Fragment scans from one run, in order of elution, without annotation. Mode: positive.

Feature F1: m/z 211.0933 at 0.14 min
#Peak m/z | Int.
105.0279 | 1348
106.0344 | 505
116.9808 | 413
143.9947 | 245
149.0574 | 9999
150.0583 | 1256
169.1126 | 383
199.0620 | 490
204.9671 | 413
211.0924 | 367

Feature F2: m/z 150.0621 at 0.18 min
#Peak m/z | Int.
97.9819 | 1105
105.0292 | 6775
106.0308 | 1009
131.9267 | 1682
146.9947 | 2066
150.0585 | 9999

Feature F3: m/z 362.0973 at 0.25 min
#Peak m/z | Int.
85.0220 | 634
127.0348 | 1911
145.0467 | 1405
182.0755 | 603
183.0491 | 845
185.0399 | 3420
191.0369 | 1250
192.0518 | 1435
200.0445 | 1545
203.0515 | 9999
209.0480 | 630
233.0467 | 550
263.0636 | 1034
264.0722 | 665
272.0637 | 1866
273.0806 | 4404
275.0626 | 577
281.0709 | 2602

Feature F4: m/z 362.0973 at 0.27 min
#Peak m/z | Int.
85.0233 | 1832
127.0352 | 1826
145.0450 | 3715
163.0586 | 2081
165.0561 | 615
182.0787 | 1316
183.0449 | 580
185.0397 | 4023
191.0372 | 1664
200.0433 | 2927
203.0497 | 9999
209.0500 | 870
263.0635 | 1305
272.0634 | 1982
273.0818 | 2035
279.0383 | 545
281.0705 | 3652
293.0674 | 765

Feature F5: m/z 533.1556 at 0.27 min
#Peak m/z | Int.
145.0464 | 1048
191.0387 | 641
200.0446 | 1022
261.0287 | 527
263.0506 | 563
264.0739 | 981
272.0650 | 3479
273.0807 | 3152
274.0794 | 590
281.0678 | 3452
353.0923 | 4245
354.1062 | 5131
355.1085 | 1627
362.0968 | 9999
363.0954 | 626
365.0937 | 1022
441.0836 | 537
443.1243 | 2910

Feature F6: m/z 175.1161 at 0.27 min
#Peak m/z | Int.
86.9685 | 144
87.0394 | 182
112.0698 | 1424
113.0686 | 812
114.0586 | 135
115.0825 | 313
116.0669 | 994
129.0897 | 178
130.0919 | 770
137.0239 | 152
147.0257 | 156
157.0888 | 156
158.0497 | 140
158.0860 | 752
159.0737 | 3125
160.0782 | 283
164.0317 | 156
175.1167 | 9999

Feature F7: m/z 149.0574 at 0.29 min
#Peak m/z | Int.
82.0261 | 107
84.0396 | 456
97.0269 | 180
101.0061 | 180
102.0508 | 1144
103.0277 | 146
105.0300 | 1217
106.0392 | 130
118.9149 | 152
119.0162 | 163
119.0342 | 152
128.0202 | 406
130.0446 | 1251
130.0946 | 699
131.0484 | 163
132.0486 | 270
133.0297 | 135
149.0575 | 9999

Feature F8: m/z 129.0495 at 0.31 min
#Peak m/z | Int.
84.0398 | 4709
85.0389 | 559
86.9707 | 459
109.0136 | 419
111.0548 | 419
112.0830 | 9999
127.0306 | 519
129.0486 | 4751

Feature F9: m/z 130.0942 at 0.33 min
#Peak m/z | Int.
84.0388 | 1494
85.0442 | 364
88.0717 | 203
112.0835 | 7197
113.0172 | 203
113.0932 | 157
130.0936 | 9999

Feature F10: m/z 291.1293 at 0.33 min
#Peak m/z | Int.
112.0835 | 1150
116.0874 | 491
124.0739 | 460
130.0459 | 751
162.0609 | 537
168.0625 | 966
175.1169 | 3911
176.1194 | 644
179.0683 | 629
180.0715 | 705
190.9815 | 521
196.0662 | 598
221.0471 | 613
232.0874 | 951
238.0777 | 613
256.0911 | 598
259.1415 | 475
291.1301 | 9999

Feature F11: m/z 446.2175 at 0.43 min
#Peak m/z | Int.
86.0927 | 1496
131.0792 | 697
132.1000 | 9999
133.0963 | 1207
133.9158 | 425
177.0218 | 374
233.0796 | 1565
233.9534 | 663
258.2227 | 391
261.0806 | 391
287.0269 | 391
292.9458 | 510
337.1024 | 561
338.1011 | 578
342.0542 | 561
364.0207 | 527
364.9672 | 425
423.1885 | 442

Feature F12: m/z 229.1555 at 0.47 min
#Peak m/z | Int.
105.0320 | 1484
115.0265 | 859
116.9611 | 886
119.0816 | 755
129.9888 | 937
130.0140 | 833
133.0977 | 677
141.9604 | 911
142.0896 | 911
149.0543 | 3203
150.0651 | 677
155.9554 | 781
166.0516 | 1067
184.0605 | 2551
204.9946 | 677
210.0681 | 1146
212.0873 | 729
229.1546 | 9999

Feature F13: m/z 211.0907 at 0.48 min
#Peak m/z | Int.
105.0322 | 1977
106.0319 | 784
112.0855 | 265
113.0586 | 453
125.9821 | 276
126.0529 | 1138
138.0086 | 409
143.0348 | 354
149.0577 | 9999
150.0612 | 1039
167.0719 | 519
171.0558 | 265
171.1032 | 431
176.0358 | 265
187.0767 | 320
197.0114 | 453
204.9995 | 265
207.0369 | 320

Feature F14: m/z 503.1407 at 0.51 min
#Peak m/z | Int.
157.0085 | 463
163.0602 | 787
227.0623 | 382
233.8368 | 370
255.9524 | 428
288.9612 | 336
294.9414 | 417
303.0744 | 370
327.0677 | 289
327.1387 | 301
341.0886 | 1307
342.0882 | 301
343.0861 | 475
346.1017 | 440
373.1626 | 336
484.1739 | 324
500.2030 | 301
503.1396 | 9999

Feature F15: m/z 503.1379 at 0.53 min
#Peak m/z | Int.
145.0484 | 446
163.0590 | 505
169.0021 | 435
189.0145 | 352
260.0854 | 564
276.9948 | 529
284.0831 | 341
307.0389 | 352
313.1225 | 399
325.0876 | 599
340.0758 | 564
341.0832 | 2126
342.0912 | 517
345.0162 | 388
348.0045 | 352
424.1287 | 341
500.1427 | 341
503.1383 | 9999

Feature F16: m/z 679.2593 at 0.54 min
#Peak m/z | Int.
185.0389 | 512
333.0052 | 456
337.1076 | 4689
338.1106 | 1660
341.0155 | 512
365.1398 | 9999
366.1401 | 2241
366.1730 | 429
442.0082 | 373
469.1181 | 346
488.9854 | 498
505.0623 | 387
509.2450 | 332
518.8364 | 346
525.4971 | 415
529.1024 | 470
530.9400 | 429
622.0534 | 567

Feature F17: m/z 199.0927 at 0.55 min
#Peak m/z | Int.
132.9563 | 513
137.0201 | 513
153.0767 | 655
155.0010 | 456
166.0559 | 627
173.0162 | 883
174.0089 | 741
174.9585 | 456
176.0095 | 684
176.9704 | 1083
183.9213 | 712
191.0206 | 1254
191.0556 | 912
199.0938 | 9999

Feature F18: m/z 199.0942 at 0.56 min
#Peak m/z | Int.
101.0215 | 861
134.9536 | 530
137.0515 | 530
139.0381 | 1291
153.0421 | 596
153.0687 | 795
157.0504 | 662
170.0444 | 530
179.9838 | 861
181.0368 | 530
183.0627 | 1225
194.9920 | 563
199.0933 | 9999

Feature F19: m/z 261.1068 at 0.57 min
#Peak m/z | Int.
84.9539 | 575
114.1263 | 598
160.9962 | 759
162.0282 | 1034
165.0108 | 552
173.0096 | 483
179.0607 | 552
183.1274 | 506
188.0278 | 1058
191.0217 | 483
197.0396 | 873
209.0810 | 414
215.0167 | 690
218.9595 | 621
219.0259 | 552
230.0831 | 483
237.0223 | 828
261.1096 | 9999

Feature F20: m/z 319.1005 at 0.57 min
#Peak m/z | Int.
85.0649 | 828
124.9978 | 828
145.0495 | 1036
149.0284 | 976
151.0608 | 799
157.0475 | 9999
158.0474 | 1153
177.0469 | 917
180.0335 | 858
180.1009 | 828
181.0470 | 1361
191.0119 | 858
200.0638 | 976
201.0657 | 799
219.0558 | 887
253.0798 | 947
260.0565 | 3283
281.0370 | 887

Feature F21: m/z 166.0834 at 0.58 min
#Peak m/z | Int.
105.0294 | 443
120.0787 | 9999
138.0545 | 746
138.9839 | 489
141.0486 | 652
142.9790 | 769
144.9983 | 489
150.0615 | 1119
166.0841 | 2727

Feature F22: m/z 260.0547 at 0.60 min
#Peak m/z | Int.
145.0452 | 3257
158.9894 | 2558
180.0919 | 3257
185.0037 | 3603
197.9814 | 2441
210.0446 | 2790
220.9241 | 3371
230.0501 | 2558
230.0739 | 2673
237.0327 | 2790
240.0293 | 3838
241.1094 | 2558
242.0762 | 2907
245.0556 | 3952
247.0032 | 3139
249.0270 | 2558
255.0224 | 2558
260.0538 | 9999

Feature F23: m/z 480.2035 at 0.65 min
#Peak m/z | Int.
120.0791 | 1561
149.0532 | 991
166.0853 | 9999
167.0913 | 691
238.0673 | 660
247.0438 | 1201
251.0353 | 1171
280.0789 | 751
305.1324 | 1021
320.0915 | 810
328.0203 | 841
337.1078 | 3723
348.0441 | 660
365.1536 | 810
371.0970 | 691
372.0892 | 781
402.4780 | 721
418.3852 | 1291

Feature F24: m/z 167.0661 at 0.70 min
#Peak m/z | Int.
84.9548 | 1836
95.0820 | 436
99.0387 | 400
103.0515 | 473
105.0402 | 473
107.0822 | 400
120.0529 | 927
120.0778 | 9999
121.0817 | 1800
122.0882 | 745
123.0157 | 473
131.0462 | 1437
136.9298 | 527
139.9533 | 454
148.0726 | 436
156.0703 | 454
162.9868 | 836
167.0637 | 5146

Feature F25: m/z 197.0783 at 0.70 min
#Peak m/z | Int.
85.0602 | 596
100.0246 | 530
136.9190 | 729
137.0077 | 1059
137.0570 | 795
138.0600 | 1092
151.0750 | 828
155.0314 | 762
171.0321 | 1092
172.0199 | 1423
173.9806 | 596
174.9742 | 994
179.0008 | 563
181.0549 | 828
186.0742 | 927
191.0178 | 1059
192.9794 | 729
197.0754 | 9999

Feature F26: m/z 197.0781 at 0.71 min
#Peak m/z | Int.
89.0552 | 557
101.0197 | 937
105.0290 | 962
125.0358 | 658
132.0456 | 835
136.0738 | 557
137.0563 | 1518
151.0398 | 709
156.9987 | 608
160.9934 | 557
165.0552 | 785
169.0699 | 937
172.9495 | 1822
173.0329 | 886
178.0839 | 709
186.0209 | 532
188.0328 | 810
197.0780 | 9999

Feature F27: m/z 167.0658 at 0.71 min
#Peak m/z | Int.
84.9549 | 1485
102.9661 | 836
105.0326 | 650
106.0310 | 650
107.0436 | 619
120.0771 | 9999
121.0825 | 743
125.0400 | 743
125.9813 | 681
163.0258 | 495
167.0666 | 4707

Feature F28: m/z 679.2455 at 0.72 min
#Peak m/z | Int.
215.0198 | 461
281.9198 | 265
320.9151 | 403
324.9079 | 253
337.1039 | 4113
338.1272 | 737
342.0398 | 380
365.1342 | 9999
366.1372 | 1924
372.9840 | 288
402.8744 | 265
458.9148 | 265
489.0299 | 300
531.7041 | 253
533.4954 | 438
560.0693 | 253
585.8849 | 265
658.2451 | 346

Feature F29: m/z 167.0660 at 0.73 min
#Peak m/z | Int.
84.9562 | 521
103.0494 | 386
105.0288 | 850
120.0767 | 4516
121.0796 | 1042
125.0216 | 579
125.9804 | 405
128.0874 | 676
136.0258 | 560
138.9872 | 425
139.0703 | 444
149.0187 | 386
149.0385 | 444
149.0945 | 425
157.0870 | 521
158.0357 | 772
164.0335 | 405
167.0677 | 9999

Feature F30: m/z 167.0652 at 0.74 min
#Peak m/z | Int.
84.9551 | 897
95.0090 | 498
95.0266 | 498
97.0263 | 677
105.0296 | 1494
109.0215 | 478
120.0790 | 1135
121.0997 | 558
122.1065 | 378
123.9366 | 378
125.0854 | 578
125.9809 | 558
143.9924 | 418
146.0414 | 817
162.0061 | 897
165.0985 | 618
167.0648 | 9999

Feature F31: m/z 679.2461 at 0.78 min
#Peak m/z | Int.
167.0658 | 370
237.0760 | 319
282.9956 | 370
306.8549 | 358
337.1039 | 2861
338.1091 | 1341
339.1343 | 396
358.0265 | 332
365.1351 | 9999
366.1389 | 1723
400.0432 | 345
421.8969 | 319
430.1053 | 370
469.0877 | 460
487.5559 | 345
542.0021 | 434
585.1466 | 460
602.0488 | 307

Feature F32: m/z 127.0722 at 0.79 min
#Peak m/z | Int.
79.0486 | 698
81.0694 | 1163
83.0442 | 2441
85.0216 | 930
88.0213 | 814
94.0244 | 1105
99.0777 | 1424
109.0591 | 552
127.0721 | 9999

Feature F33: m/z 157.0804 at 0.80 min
#Peak m/z | Int.
90.9452 | 646
97.0239 | 526
114.9687 | 646
115.0561 | 646
115.0889 | 526
120.0420 | 454
125.0044 | 1028
134.0406 | 669
134.9652 | 407
139.0534 | 526
139.0731 | 1100
157.0812 | 9999

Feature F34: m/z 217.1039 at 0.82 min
#Peak m/z | Int.
95.0446 | 729
99.0407 | 764
105.0305 | 1597
173.0785 | 798
178.8723 | 555
182.9729 | 1111
191.0613 | 1146
192.9996 | 798
195.0471 | 833
197.0107 | 1077
201.9977 | 833
217.1024 | 9999

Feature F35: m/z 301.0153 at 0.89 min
#Peak m/z | Int.
95.0436 | 660
116.9814 | 635
151.0742 | 609
157.0814 | 812
166.9218 | 533
167.0559 | 736
179.0212 | 1193
183.0632 | 787
186.0889 | 4543
205.0379 | 1041
218.9650 | 863
221.0585 | 9999
222.0547 | 1396
223.0581 | 1117
224.0415 | 584
275.0164 | 635
284.0096 | 787
290.0294 | 762

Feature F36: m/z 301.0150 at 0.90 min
#Peak m/z | Int.
129.0499 | 251
134.0672 | 261
145.0466 | 281
157.0819 | 582
163.0448 | 291
166.9864 | 301
170.0656 | 341
185.0768 | 492
186.0890 | 2519
187.0824 | 392
204.0383 | 502
208.0747 | 392
221.0575 | 9999
222.0619 | 1887
223.0544 | 1456
282.0260 | 422
284.1577 | 341
301.0135 | 1587

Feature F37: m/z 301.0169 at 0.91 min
#Peak m/z | Int.
99.0402 | 285
156.0604 | 276
157.0780 | 580
181.0190 | 276
185.0802 | 1246
186.0889 | 1846
194.0266 | 276
204.0301 | 342
211.9828 | 285
221.0246 | 342
221.0579 | 9999
222.0614 | 676
223.0522 | 1304
234.0841 | 276
241.1048 | 285
265.1361 | 285
299.1848 | 371
301.0140 | 1018

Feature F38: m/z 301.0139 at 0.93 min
#Peak m/z | Int.
89.0205 | 530
106.0343 | 334
141.0643 | 325
154.0459 | 307
185.0808 | 976
186.0878 | 2435
187.0921 | 530
204.0252 | 520
205.0396 | 400
217.0500 | 269
221.0563 | 9999
222.0609 | 1031
223.0546 | 2389
246.1295 | 363
247.9813 | 297
275.0377 | 251
299.1665 | 372
301.0146 | 1775

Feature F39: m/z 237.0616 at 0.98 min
#Peak m/z | Int.
84.9555 | 740
105.0290 | 1446
105.0922 | 1125
149.0575 | 740
161.0355 | 740
163.0736 | 9999
172.0750 | 1061
186.9933 | 900
191.1011 | 514
194.9100 | 933
208.0363 | 900
209.0290 | 707
212.9649 | 740
215.9133 | 514
219.0435 | 611
219.0768 | 643

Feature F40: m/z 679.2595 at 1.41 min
#Peak m/z | Int.
211.0972 | 372
233.0749 | 303
337.1039 | 3601
338.1055 | 1117
365.0779 | 262
365.1365 | 9999
366.1381 | 1697
382.4540 | 276
392.4008 | 303
420.8000 | 386
452.8724 | 414
467.9043 | 414
471.5384 | 276
493.0875 | 496
493.4731 | 303
540.9526 | 290
616.4097 | 262
622.0187 | 276

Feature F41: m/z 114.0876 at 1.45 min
#Peak m/z | Int.
90.9438 | 605
91.0116 | 1099
108.9583 | 448
114.0885 | 9999

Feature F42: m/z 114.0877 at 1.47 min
#Peak m/z | Int.
79.0458 | 355
90.9414 | 871
91.0528 | 295
95.0452 | 355
100.9371 | 650
114.0873 | 9999

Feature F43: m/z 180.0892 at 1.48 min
#Peak m/z | Int.
112.9671 | 632
125.0929 | 1407
133.0244 | 546
139.9611 | 575
143.1088 | 1666
158.9741 | 776
159.0657 | 948
159.9714 | 460
162.0776 | 833
162.9659 | 690
170.9222 | 804
171.0843 | 9999
172.0870 | 575
173.0794 | 977
173.9826 | 1207

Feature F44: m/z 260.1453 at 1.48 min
#Peak m/z | Int.
86.0877 | 1190
119.9421 | 1071
124.0035 | 992
125.0912 | 1428
143.1042 | 9999
149.0151 | 1627
153.0886 | 952
162.0746 | 912
171.0823 | 3332
180.0889 | 5634
184.9953 | 1230
188.9791 | 1111
198.1033 | 1111
212.9880 | 1230
217.0397 | 1111
231.0782 | 992
243.0271 | 1944
244.1176 | 1031

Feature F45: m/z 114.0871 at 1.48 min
#Peak m/z | Int.
79.0481 | 746
90.9483 | 1493
95.0441 | 533
100.9263 | 363
101.9353 | 576
114.0878 | 9999

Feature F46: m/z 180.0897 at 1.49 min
#Peak m/z | Int.
107.0816 | 649
109.0345 | 730
122.0396 | 730
125.0838 | 460
142.9508 | 810
143.1047 | 757
144.0554 | 757
152.0545 | 784
159.0656 | 1297
162.0791 | 702
171.0830 | 9999
172.0805 | 946
175.9840 | 460
180.0885 | 7997

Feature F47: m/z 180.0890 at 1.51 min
#Peak m/z | Int.
105.0296 | 1075
107.0800 | 629
119.0801 | 385
125.0920 | 487
135.0401 | 324
145.0104 | 345
146.0265 | 730
152.0368 | 568
153.0758 | 568
157.0509 | 527
160.9779 | 446
161.0525 | 385
162.0850 | 1156
164.0740 | 649
164.9803 | 487
171.0834 | 9999
172.0415 | 324
180.0889 | 6674

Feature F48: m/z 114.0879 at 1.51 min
#Peak m/z | Int.
90.9426 | 1024
97.0550 | 312
100.9395 | 417
114.0876 | 9999

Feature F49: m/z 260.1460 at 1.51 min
#Peak m/z | Int.
84.0356 | 564
132.0986 | 1153
132.9571 | 666
134.9779 | 974
143.1041 | 5126
157.0799 | 795
171.0845 | 4460
171.9787 | 590
176.9816 | 666
180.0881 | 9999
181.0986 | 1153
183.0595 | 564
199.0681 | 641
205.1244 | 795
217.0743 | 1538
241.0204 | 590
243.0325 | 1487
250.0849 | 871

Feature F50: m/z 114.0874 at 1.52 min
#Peak m/z | Int.
90.9434 | 1369
96.0685 | 565
97.0587 | 959
100.9437 | 942
108.9551 | 274
114.0884 | 9999

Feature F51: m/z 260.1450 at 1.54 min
#Peak m/z | Int.
86.0796 | 498
107.9471 | 467
109.0613 | 422
125.0913 | 1734
132.0948 | 739
143.1043 | 2715
144.1011 | 467
158.9732 | 649
171.0844 | 3484
180.0878 | 9999
181.0932 | 573
196.0753 | 603
197.0457 | 483
199.0581 | 709
217.0730 | 724
235.0753 | 513
242.0232 | 498
243.0245 | 453

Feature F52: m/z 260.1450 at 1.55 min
#Peak m/z | Int.
125.0927 | 2147
132.0999 | 1658
143.1041 | 4614
144.1115 | 772
162.0807 | 772
170.1121 | 565
171.0844 | 2976
173.0889 | 678
180.0904 | 9999
180.1310 | 584
188.9757 | 546
199.0626 | 2861
214.0882 | 546
217.0713 | 3332
219.0272 | 1149
243.0304 | 1883
244.1147 | 772
257.0341 | 621

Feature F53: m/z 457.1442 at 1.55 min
#Peak m/z | Int.
114.0833 | 685
145.1115 | 863
149.0611 | 685
197.0123 | 685
257.2688 | 863
267.0523 | 1459
281.1085 | 685
281.1606 | 804
293.2101 | 893
297.0352 | 8271
297.1366 | 774
315.0441 | 9999
316.0321 | 952
337.0910 | 744
351.1205 | 1012
353.1411 | 833
409.1578 | 952
457.1379 | 2856

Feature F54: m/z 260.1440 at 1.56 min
#Peak m/z | Int.
125.0954 | 1284
127.0041 | 705
143.1041 | 6572
144.1072 | 1738
153.0723 | 907
159.0351 | 907
160.9847 | 756
170.0643 | 731
171.0861 | 9999
180.0916 | 8339
181.0931 | 1360
182.0836 | 705
187.0049 | 630
199.0521 | 731
217.0285 | 680
220.0898 | 655
243.0239 | 1209
245.1567 | 655

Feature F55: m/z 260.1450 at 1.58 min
#Peak m/z | Int.
86.0931 | 1163
101.0549 | 727
125.0916 | 4272
132.0947 | 872
137.0604 | 756
143.1062 | 5522
144.1081 | 785
159.9697 | 872
171.0850 | 3488
180.0886 | 9999
181.0935 | 785
199.0589 | 756
199.1096 | 843
217.0734 | 930
228.0192 | 843
242.1804 | 930
243.0305 | 2093
244.1159 | 814

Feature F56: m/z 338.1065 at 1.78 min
#Peak m/z | Int.
124.0812 | 295
165.0806 | 269
181.0820 | 9999
183.0987 | 703
228.9738 | 260
257.0945 | 260
335.9576 | 304
338.1062 | 8264

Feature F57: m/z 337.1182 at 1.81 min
#Peak m/z | Int.
141.0876 | 465
149.1341 | 648
177.0500 | 547
179.0683 | 790
181.0816 | 9999
182.0837 | 607
183.0991 | 1134
211.0964 | 506
228.1631 | 547
230.0844 | 445
239.0554 | 668
239.0804 | 668
256.0858 | 526
261.0552 | 607
262.1573 | 749
291.0242 | 547
314.1387 | 465
331.2084 | 648

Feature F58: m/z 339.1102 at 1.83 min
#Peak m/z | Int.
181.0828 | 3767
182.0825 | 461
183.0965 | 380
337.1045 | 9999
339.1130 | 667

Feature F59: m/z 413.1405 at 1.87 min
#Peak m/z | Int.
122.8727 | 862
159.0980 | 517
187.9733 | 747
225.0458 | 718
225.1068 | 1466
227.0984 | 546
256.9513 | 747
261.1130 | 661
267.0716 | 833
283.0292 | 1235
290.9703 | 632
309.0302 | 575
316.3704 | 862
345.0601 | 603
369.0304 | 690
395.1466 | 546
411.1195 | 603
413.1402 | 9999

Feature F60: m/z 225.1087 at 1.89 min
#Peak m/z | Int.
105.0287 | 826
106.0378 | 885
109.0622 | 619
147.0842 | 826
156.0019 | 590
159.9660 | 619
161.1208 | 619
192.0602 | 649
198.0152 | 619
225.1076 | 9999

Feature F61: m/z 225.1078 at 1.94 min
#Peak m/z | Int.
99.0789 | 764
105.0315 | 573
111.0744 | 764
133.0280 | 796
139.1085 | 1210
140.9837 | 732
156.9758 | 732
172.9536 | 669
179.0003 | 573
180.0432 | 1051
184.9580 | 732
189.0078 | 764
192.0587 | 1274
201.0409 | 541
218.9578 | 1083
225.1085 | 9999

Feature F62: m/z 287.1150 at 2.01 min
#Peak m/z | Int.
87.0427 | 868
169.0119 | 521
174.0795 | 499
184.0778 | 521
191.0707 | 521
193.1222 | 521
200.0699 | 521
212.0688 | 673
217.0290 | 607
219.0652 | 477
225.0880 | 542
225.1146 | 868
227.0906 | 477
233.1491 | 521
243.0504 | 564
268.0819 | 564
268.1968 | 499
287.1147 | 9999

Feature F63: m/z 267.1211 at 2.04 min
#Peak m/z | Int.
135.0807 | 762
143.0044 | 920
147.0051 | 1016
155.1357 | 857
197.0019 | 762
207.0882 | 508
215.0216 | 508
228.1060 | 635
233.1478 | 762
239.0658 | 825
247.1023 | 666
250.1486 | 508
267.1203 | 9999

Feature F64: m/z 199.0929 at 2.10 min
#Peak m/z | Int.
105.0308 | 550
111.1093 | 573
128.9460 | 780
137.0627 | 757
137.0935 | 528
139.0734 | 482
152.0447 | 734
153.0906 | 596
155.0638 | 459
158.0054 | 1330
158.9577 | 619
181.0862 | 2934
182.0876 | 550
183.0887 | 1124
184.0622 | 367
199.0914 | 9999

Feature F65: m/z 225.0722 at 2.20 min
#Peak m/z | Int.
105.0300 | 826
123.1059 | 765
127.0768 | 1009
133.0988 | 856
149.0061 | 489
151.0363 | 703
151.1144 | 734
164.9733 | 978
181.0501 | 795
182.9626 | 612
195.0637 | 1193
200.9718 | 1529
207.1384 | 642
208.1151 | 1070
223.0938 | 917
225.0734 | 9999

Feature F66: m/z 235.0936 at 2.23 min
#Peak m/z | Int.
123.0440 | 542
135.0616 | 813
168.0383 | 714
174.9652 | 542
177.0883 | 493
178.0115 | 517
184.0721 | 1108
184.9130 | 690
185.0807 | 616
186.0339 | 616
189.0429 | 640
202.9878 | 542
211.0531 | 1404
216.1082 | 566
220.0637 | 493
232.0693 | 837
233.0748 | 542
235.0927 | 9999

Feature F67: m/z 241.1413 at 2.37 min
#Peak m/z | Int.
99.0395 | 318
109.0979 | 330
124.0781 | 318
126.0512 | 1687
149.0936 | 318
155.1124 | 342
156.0706 | 416
164.0753 | 501
165.0880 | 526
173.0802 | 440
180.1086 | 318
207.1409 | 379
215.0751 | 306
222.0800 | 428
223.1039 | 513
225.1510 | 391
234.0977 | 318
241.1407 | 9999

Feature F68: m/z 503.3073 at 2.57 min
#Peak m/z | Int.
89.0555 | 9457
133.0824 | 9999
175.0942 | 1887
177.1096 | 7397
205.0854 | 1972
207.1011 | 4387
221.1448 | 1157
261.1116 | 1310
265.1390 | 1531
265.1601 | 1361
267.1533 | 4133
283.0658 | 1344
285.1111 | 1139
307.1170 | 1394
309.1928 | 1224
318.1097 | 1224
341.1392 | 1105
503.3090 | 6225

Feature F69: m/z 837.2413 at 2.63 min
#Peak m/z | Int.
156.0087 | 1520
249.1124 | 1094
267.1227 | 510
285.0206 | 9999
286.0228 | 1340
287.0175 | 3281
288.0203 | 300
575.2102 | 312

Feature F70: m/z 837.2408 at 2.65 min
#Peak m/z | Int.
156.0083 | 1050
249.1108 | 1647
251.1255 | 270
267.1232 | 772
283.1513 | 260
285.0201 | 9999
286.0231 | 1236
287.0168 | 3518
288.0193 | 395
575.2042 | 815
589.2250 | 290

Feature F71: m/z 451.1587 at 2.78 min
#Peak m/z | Int.
123.0726 | 784
149.0544 | 857
156.0715 | 735
181.0518 | 1225
185.1203 | 1225
209.0777 | 735
211.1709 | 980
221.0730 | 784
223.1320 | 1789
224.1245 | 1127
233.0751 | 2279
247.1033 | 857
282.0993 | 784
292.1271 | 1005
365.6573 | 1030
391.2440 | 735
449.2066 | 3750
451.1563 | 9999

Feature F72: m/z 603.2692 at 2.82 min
#Peak m/z | Int.
209.0795 | 257
227.0593 | 430
245.0697 | 791
263.0801 | 1492
415.1640 | 9999
416.1686 | 2517
417.1717 | 271
419.1562 | 214
433.1788 | 502

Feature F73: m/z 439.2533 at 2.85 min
#Peak m/z | Int.
89.0556 | 6533
102.0650 | 1185
133.0828 | 9999
144.0708 | 2746
155.0988 | 1131
165.0891 | 1077
166.0869 | 6821
175.0944 | 1239
177.1118 | 2243
188.1019 | 4470
210.1177 | 2639
219.1084 | 1113
221.1392 | 1490
232.1306 | 1311
254.1404 | 1705
437.1897 | 1544
437.2153 | 2478
437.2519 | 7021

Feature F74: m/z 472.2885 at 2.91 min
#Peak m/z | Int.
87.0417 | 1204
89.0545 | 5888
124.0811 | 2140
131.0575 | 1572
133.0825 | 6420
139.0695 | 1472
146.0906 | 2676
155.0941 | 3144
177.1091 | 9999
197.1160 | 1371
221.1360 | 1405
261.1067 | 1907
263.1314 | 1907
295.1660 | 1672
340.1136 | 1505
362.1842 | 2107
469.2164 | 1940
469.2612 | 3444

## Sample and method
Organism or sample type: Homo sapiens
Instrument: maXis
Material: skin
Clinical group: healthy
Title: DrugMetabolism
